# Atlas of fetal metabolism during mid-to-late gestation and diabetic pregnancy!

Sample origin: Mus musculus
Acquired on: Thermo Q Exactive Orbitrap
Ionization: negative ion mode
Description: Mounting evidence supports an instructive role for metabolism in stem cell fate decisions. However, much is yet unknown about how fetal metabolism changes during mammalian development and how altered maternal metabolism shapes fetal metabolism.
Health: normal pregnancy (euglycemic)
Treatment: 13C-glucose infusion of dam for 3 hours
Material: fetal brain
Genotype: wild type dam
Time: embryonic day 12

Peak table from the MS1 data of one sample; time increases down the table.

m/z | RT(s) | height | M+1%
356.883 | 1081 | 8.0e4 | -
372.891 | 1081 | 7.6e4 | -
291.894 | 1081 | 6.4e4 | -
344.875 | 1081 | 6.2e4 | -
438.863 | 1081 | 6.0e4 | -
397.857 | 1081 | 5.8e4 | -
105.934 | 1081 | 4.8e4 | -
143.914 | 1081 | 4.8e4 | -
478.855 | 1081 | 4.7e4 | -
417.853 | 1081 | 4.0e4 | -
283.905 | 1081 | 3.7e4 | -
470.834 | 1081 | 3.3e4 | -
436.842 | 1081 | 3.1e4 | -
182.946 | 1081 | 2.1e4 | -
432.856 | 1081 | 1.7e4 | -
562.795 | 1081 | 1.6e4 | -
462.847 | 1084 | 7.0e4 | -
515.828 | 1084 | 6.6e4 | -
389.868 | 1084 | 6.4e4 | -
364.871 | 1084 | 6.2e4 | -
548.813 | 1084 | 6.0e4 | -
505.831 | 1084 | 5.9e4 | -
495.832 | 1084 | 5.7e4 | -
442.850 | 1084 | 5.6e4 | -
366.883 | 1084 | 5.1e4 | -
419.864 | 1084 | 5.1e4 | -
386.879 | 1084 | 4.8e4 | -
450.839 | 1084 | 4.7e4 | -
333.897 | 1084 | 4.2e4 | -
452.850 | 1084 | 4.0e4 | -
399.868 | 1084 | 3.9e4 | -
568.810 | 1084 | 3.8e4 | -
439.860 | 1084 | 3.7e4 | -
523.816 | 1084 | 3.2e4 | -
376.863 | 1084 | 3.2e4 | -
101.979 | 1084 | 3.1e4 | -
503.821 | 1084 | 3.0e4 | -
556.803 | 1084 | 2.9e4 | -
384.874 | 1084 | 2.7e4 | -
485.836 | 1084 | 2.6e4 | -
482.826 | 1084 | 2.6e4 | -
578.811 | 1084 | 2.4e4 | -
840.693 | 1084 | 2.0e4 | -
210.079 | 1084 | 1.9e4 | -
544.826 | 1084 | 1.6e4 | -
314.898 | 1088 | 8.0e4 | -
538.817 | 1088 | 4.6e4 | -
558.813 | 1088 | 4.5e4 | -
644.781 | 1088 | 3.2e4 | -
788.731 | 1088 | 2.7e4 | -
664.776 | 1088 | 2.7e4 | -
295.404 | 1088 | 2.5e4 | -
674.771 | 1088 | 2.2e4 | -
182.981 | 1088 | 1.9e4 | -
185.117 | 1088 | 1.3e4 | -
546.821 | 1091 | 1.9e5 | -
401.367 | 1091 | 9.1e4 | -
601.801 | 1091 | 7.4e4 | -
100.957 | 1091 | 7.2e4 | -
749.757 | 1091 | 6.1e4 | -
813.727 | 1091 | 5.4e4 | -
652.786 | 1091 | 5.3e4 | -
866.711 | 1091 | 4.9e4 | -
758.748 | 1091 | 3.3e4 | -
580.309 | 1091 | 3.3e4 | -
507.832 | 1091 | 3.2e4 | -
772.240 | 1091 | 3.2e4 | 86
873.706 | 1091 | 2.3e4 | -
184.951 | 1091 | 1.9e4 | -
131.070 | 1091 | 1.8e4 | -
716.753 | 1091 | 1.7e4 | -
685.769 | 1094 | 2.3e5 | 15
771.739 | 1094 | 1.8e5 | 15
632.788 | 1094 | 1.6e5 | 16
791.735 | 1094 | 1.3e5 | -
526.824 | 1094 | 9.1e4 | -
348.386 | 1094 | 7.5e4 | 63
983.667 | 1094 | 7.0e4 | -
696.771 | 1094 | 6.8e4 | -
950.680 | 1094 | 5.9e4 | -
666.277 | 1094 | 5.9e4 | 59
838.052 | 1094 | 5.5e4 | -
643.792 | 1094 | 5.4e4 | -
560.313 | 1094 | 4.5e4 | 64
817.393 | 1094 | 3.9e4 | -
122.929 | 1094 | 3.9e4 | -
760.088 | 1094 | 3.2e4 | -
686.273 | 1094 | 3.0e4 | 115
919.690 | 1094 | 2.7e4 | -
633.291 | 1094 | 2.7e4 | 95
91.637 | 1094 | 2.5e4 | -
648.115 | 1094 | 2.4e4 | -
166.064 | 1094 | 1.8e4 | -
738.752 | 1098 | 1.9e5 | 19
100.995 | 1098 | 1.6e5 | -
654.784 | 1098 | 1.6e5 | -
134.984 | 1098 | 1.4e5 | -
100.987 | 1098 | 1.3e5 | -
122.981 | 1098 | 1.3e5 | -
844.718 | 1098 | 1.2e5 | 20
802.735 | 1098 | 1.0e5 | -
908.702 | 1098 | 1.0e5 | -
683.436 | 1098 | 9.8e4 | -
897.699 | 1098 | 8.7e4 | -
877.703 | 1098 | 8.6e4 | 24
707.764 | 1098 | 8.6e4 | -
368.382 | 1098 | 8.6e4 | 70
101.011 | 1098 | 8.5e4 | -
188.928 | 1098 | 8.5e4 | -
789.399 | 1098 | 8.4e4 | -
754.078 | 1098 | 7.8e4 | -
122.969 | 1098 | 7.6e4 | -
732.088 | 1098 | 7.5e4 | -
122.952 | 1098 | 7.4e4 | -
160.963 | 1098 | 5.4e4 | -
767.410 | 1098 | 5.4e4 | -
613.294 | 1098 | 5.4e4 | 120
100.988 | 1098 | 5.3e4 | -
166.948 | 1098 | 4.8e4 | -
873.373 | 1098 | 4.8e4 | -
719.259 | 1098 | 4.7e4 | 72
122.972 | 1098 | 4.3e4 | -
855.720 | 1098 | 4.3e4 | -
122.985 | 1098 | 3.9e4 | -
895.697 | 1098 | 3.4e4 | -
780.755 | 1098 | 3.1e4 | -
144.993 | 1098 | 2.3e4 | -
383.887 | 1098 | 2.2e4 | -
399.881 | 1098 | 1.9e4 | -
188.973 | 1098 | 1.9e4 | -
537.829 | 1098 | 1.8e4 | -
277.923 | 1101 | 2.3e5 | -
200.956 | 1101 | 2.0e5 | -
237.931 | 1101 | 1.7e5 | -
378.884 | 1101 | 1.6e5 | -
484.848 | 1101 | 1.6e5 | -
246.941 | 1101 | 1.2e5 | -
356.902 | 1101 | 1.2e5 | -
182.987 | 1101 | 1.1e5 | -
187.954 | 1101 | 1.1e5 | -
453.847 | 1101 | 1.0e5 | -
860.042 | 1101 | 8.1e4 | -
343.894 | 1101 | 7.4e4 | -
760.746 | 1101 | 7.4e4 | -
253.926 | 1101 | 6.9e4 | -
178.974 | 1101 | 6.1e4 | -
164.976 | 1101 | 5.8e4 | -
84.989 | 1101 | 4.4e4 | -
972.675 | 1101 | 4.4e4 | -
293.918 | 1101 | 4.4e4 | -
895.363 | 1101 | 4.3e4 | -
131.966 | 1101 | 4.1e4 | -
99.041 | 1101 | 4.0e4 | -
590.812 | 1101 | 3.8e4 | -
270.941 | 1101 | 3.6e4 | -
683.768 | 1101 | 3.6e4 | -
250.938 | 1101 | 3.5e4 | -
359.890 | 1101 | 3.2e4 | -
99.005 | 1101 | 3.2e4 | -
183.982 | 1101 | 2.5e4 | -
272.017 | 1101 | 2.2e4 | -
117.054 | 1101 | 2.1e4 | -
268.923 | 1105 | 2.3e5 | -
100.995 | 1105 | 1.6e5 | -
122.980 | 1105 | 1.3e5 | -
100.980 | 1105 | 1.3e5 | -
122.950 | 1105 | 1.1e5 | -
122.962 | 1105 | 9.3e4 | -
124.000 | 1105 | 9.2e4 | -
82.973 | 1105 | 9.0e4 | -
165.972 | 1105 | 8.8e4 | -
188.908 | 1105 | 7.2e4 | -
182.954 | 1105 | 7.2e4 | -
123.002 | 1105 | 6.5e4 | -
228.918 | 1105 | 5.9e4 | -
204.969 | 1105 | 5.7e4 | -
190.953 | 1105 | 4.4e4 | -
168.971 | 1105 | 4.4e4 | -
143.031 | 1105 | 4.0e4 | -
166.931 | 1105 | 3.9e4 | -
228.891 | 1105 | 3.9e4 | -
122.959 | 1105 | 3.8e4 | -
189.007 | 1105 | 3.6e4 | -
184.938 | 1105 | 3.5e4 | -
183.023 | 1105 | 3.1e4 | -
122.957 | 1105 | 2.7e4 | -
256.925 | 1105 | 2.5e4 | -
149.977 | 1105 | 2.2e4 | -
158.987 | 1105 | 1.9e4 | -
100.972 | 1108 | 1.5e5 | -
620.780 | 1108 | 1.1e5 | -
673.762 | 1108 | 1.0e5 | -
147.961 | 1108 | 1.0e5 | -
587.794 | 1108 | 9.2e4 | -
726.744 | 1108 | 8.6e4 | -
100.957 | 1108 | 8.3e4 | -
101.011 | 1108 | 7.9e4 | -
746.745 | 1108 | 5.9e4 | -
100.970 | 1108 | 5.7e4 | -
81.989 | 1108 | 5.0e4 | -
100.979 | 1108 | 4.5e4 | -
100.976 | 1108 | 4.2e4 | -
114.999 | 1108 | 4.0e4 | -
100.989 | 1108 | 3.6e4 | -
166.934 | 1108 | 3.5e4 | -
163.992 | 1108 | 3.5e4 | -
100.993 | 1108 | 2.6e4 | -
140.932 | 1108 | 2.4e4 | -
355.871 | 1111 | 2.3e5 | -
375.867 | 1111 | 2.0e5 | -
456.832 | 1111 | 1.8e5 | -
628.767 | 1111 | 1.7e5 | -
522.803 | 1111 | 1.5e5 | -
840.694 | 1111 | 1.4e5 | -
100.980 | 1111 | 1.0e5 | -
946.659 | 1111 | 9.0e4 | -
562.795 | 1111 | 7.8e4 | -
567.798 | 1111 | 7.4e4 | -
100.991 | 1111 | 7.0e4 | -
500.821 | 1111 | 6.5e4 | -
640.774 | 1111 | 6.1e4 | -
100.998 | 1111 | 5.5e4 | -
122.975 | 1111 | 5.1e4 | -
662.769 | 1111 | 5.1e4 | -
122.930 | 1111 | 4.5e4 | -
100.977 | 1111 | 4.2e4 | -
122.955 | 1111 | 3.6e4 | -
143.990 | 1111 | 2.1e4 | -
237.133 | 1111 | 1.8e4 | -
328.886 | 1115 | 5.7e4 | -
372.876 | 1115 | 4.7e4 | -
293.897 | 1115 | 3.7e4 | -
261.148 | 1115 | 2.2e4 | -
178.932 | 1118 | 1.8e5 | -
472.806 | 1118 | 1.3e5 | -
410.832 | 1118 | 5.0e4 | -
266.912 | 1118 | 4.9e4 | -
253.905 | 1118 | 4.1e4 | -
146.985 | 1118 | 3.6e4 | -
382.816 | 1121 | 2.3e5 | -
222.922 | 1121 | 1.5e5 | -
187.933 | 1121 | 1.3e5 | -
548.743 | 1121 | 7.9e4 | -
116.953 | 1121 | 7.6e4 | -
388.850 | 1121 | 6.3e4 | -
450.785 | 1121 | 5.3e4 | -
504.753 | 1121 | 5.0e4 | -
182.897 | 1121 | 4.3e4 | -
344.860 | 1121 | 4.1e4 | -
488.805 | 1121 | 2.5e4 | -
204.902 | 1121 | 2.5e4 | -
311.167 | 1121 | 2.1e4 | -
464.761 | 1125 | 2.1e5 | -
328.847 | 1125 | 7.2e4 | -
426.805 | 1125 | 7.1e4 | -
216.929 | 1125 | 5.9e4 | -
466.759 | 1125 | 5.4e4 | -
269.879 | 1125 | 5.3e4 | -
586.698 | 1125 | 4.9e4 | -
384.814 | 1125 | 4.6e4 | -
138.923 | 1125 | 4.1e4 | -
160.939 | 1125 | 3.9e4 | -
106.992 | 1125 | 2.8e4 | -
72.951 | 1125 | 2.5e4 | -
526.760 | 1125 | 2.3e4 | -
86.023 | 1125 | 1.8e4 | -
442.779 | 1128 | 1.5e5 | -
404.824 | 1128 | 1.3e5 | -
564.717 | 1128 | 7.5e4 | -
116.942 | 1128 | 6.7e4 | -
182.990 | 1128 | 5.5e4 | -
360.834 | 1128 | 5.3e4 | -
602.672 | 1128 | 4.6e4 | -
82.973 | 1128 | 4.5e4 | -
444.777 | 1128 | 4.1e4 | -
366.868 | 1128 | 2.8e4 | -
160.892 | 1128 | 2.7e4 | -
144.953 | 1128 | 2.5e4 | -
398.790 | 1131 | 2.4e5 | -
116.991 | 1131 | 2.2e5 | -
116.971 | 1131 | 2.0e5 | -
480.735 | 1131 | 2.0e5 | -
161.956 | 1131 | 1.6e5 | -
244.930 | 1131 | 8.6e4 | -
284.884 | 1131 | 7.4e4 | -
72.961 | 1131 | 7.1e4 | -
160.924 | 1131 | 6.7e4 | -
161.002 | 1131 | 6.6e4 | -
194.906 | 1131 | 6.4e4 | -
72.984 | 1131 | 6.4e4 | -
542.735 | 1131 | 6.3e4 | -
504.779 | 1131 | 5.4e4 | -
198.871 | 1131 | 5.4e4 | -
198.978 | 1131 | 4.8e4 | -
138.983 | 1131 | 4.0e4 | -
582.689 | 1131 | 4.0e4 | -
520.726 | 1131 | 4.0e4 | -
224.882 | 1131 | 3.9e4 | -
138.934 | 1131 | 3.9e4 | -
220.922 | 1131 | 3.7e4 | -
604.735 | 1131 | 3.2e4 | -
176.937 | 1131 | 3.0e4 | -
180.950 | 1131 | 3.0e4 | -
141.090 | 1131 | 2.1e4 | -
233.102 | 1131 | 1.8e4 | -
181.945 | 1131 | 1.8e4 | -
742.645 | 1131 | 1.8e4 | -
141.972 | 1135 | 2.0e5 | -
496.709 | 1135 | 1.7e5 | -
520.753 | 1135 | 1.4e5 | -
382.842 | 1135 | 1.3e5 | -
285.852 | 1135 | 1.1e5 | -
360.860 | 1135 | 1.1e5 | -
580.691 | 1135 | 1.0e5 | -
134.968 | 1135 | 9.8e4 | -
460.751 | 1135 | 9.4e4 | -
512.682 | 1135 | 9.3e4 | -
376.808 | 1135 | 7.7e4 | -
498.707 | 1135 | 7.6e4 | -
158.948 | 1135 | 7.5e4 | -
416.761 | 1135 | 7.4e4 | -
400.787 | 1135 | 7.2e4 | -
482.733 | 1135 | 7.1e4 | -
159.005 | 1135 | 6.9e4 | -
658.664 | 1135 | 6.6e4 | -
198.894 | 1135 | 6.3e4 | -
182.936 | 1135 | 5.9e4 | -
159.963 | 1135 | 5.9e4 | -
618.646 | 1135 | 5.6e4 | -
196.924 | 1135 | 5.0e4 | -
97.963 | 1135 | 4.9e4 | -
680.647 | 1135 | 4.8e4 | -
306.866 | 1135 | 4.7e4 | -
642.690 | 1135 | 4.7e4 | -
163.935 | 1135 | 4.6e4 | -
119.000 | 1135 | 4.5e4 | -
150.958 | 1135 | 4.3e4 | -
240.894 | 1135 | 4.3e4 | -
219.881 | 1135 | 4.2e4 | -
130.973 | 1135 | 3.8e4 | -
702.628 | 1135 | 3.7e4 | -
114.978 | 1135 | 3.7e4 | -
406.821 | 1135 | 3.5e4 | -
536.700 | 1135 | 3.4e4 | -
238.884 | 1135 | 3.3e4 | -
677.641 | 1135 | 3.3e4 | -
182.996 | 1135 | 3.3e4 | -
718.601 | 1135 | 3.0e4 | -
384.840 | 1135 | 3.0e4 | -
620.643 | 1135 | 3.0e4 | -
440.767 | 1135 | 3.0e4 | -
740.583 | 1135 | 2.7e4 | -
296.822 | 1135 | 2.6e4 | -
250.143 | 1135 | 2.4e4 | -
385.808 | 1135 | 2.4e4 | -
736.574 | 1135 | 2.3e4 | -
516.718 | 1135 | 2.3e4 | -
630.668 | 1135 | 2.0e4 | -
840.538 | 1135 | 2.0e4 | -
125.003 | 1135 | 1.9e4 | -
262.883 | 1135 | 1.7e4 | -
666.672 | 1135 | 1.6e4 | -
458.753 | 1138 | 2.3e5 | -
414.763 | 1138 | 2.2e5 | -
177.930 | 1138 | 2.1e5 | -
115.974 | 1138 | 2.0e5 | -
116.962 | 1138 | 1.9e5 | -
238.896 | 1138 | 1.8e5 | -
242.893 | 1138 | 1.7e5 | -
474.727 | 1138 | 1.5e5 | -
376.769 | 1138 | 1.4e5 | -
536.727 | 1138 | 1.3e5 | -
240.856 | 1138 | 1.2e5 | -
256.868 | 1138 | 1.2e5 | -
116.961 | 1138 | 1.2e5 | -
400.813 | 1138 | 1.1e5 | -
558.708 | 1138 | 1.0e5 | 30
203.907 | 1138 | 9.7e4 | -
301.826 | 1138 | 8.9e4 | -
430.737 | 1138 | 8.6e4 | -
596.665 | 1138 | 8.4e4 | -
98.947 | 1138 | 8.3e4 | -
160.955 | 1138 | 8.2e4 | -
174.922 | 1138 | 8.1e4 | -
160.926 | 1138 | 7.8e4 | -
476.725 | 1138 | 7.1e4 | -
232.904 | 1138 | 7.0e4 | -
72.975 | 1138 | 6.7e4 | -
116.963 | 1138 | 6.5e4 | -
636.683 | 1138 | 5.6e4 | -
620.708 | 1138 | 5.6e4 | -
160.953 | 1138 | 5.5e4 | -
498.771 | 1138 | 5.4e4 | -
202.900 | 1138 | 5.0e4 | -
340.811 | 1138 | 4.8e4 | -
598.663 | 1138 | 4.8e4 | -
202.916 | 1138 | 4.8e4 | -
522.751 | 1138 | 4.7e4 | -
138.921 | 1138 | 4.6e4 | -
392.782 | 1138 | 4.5e4 | -
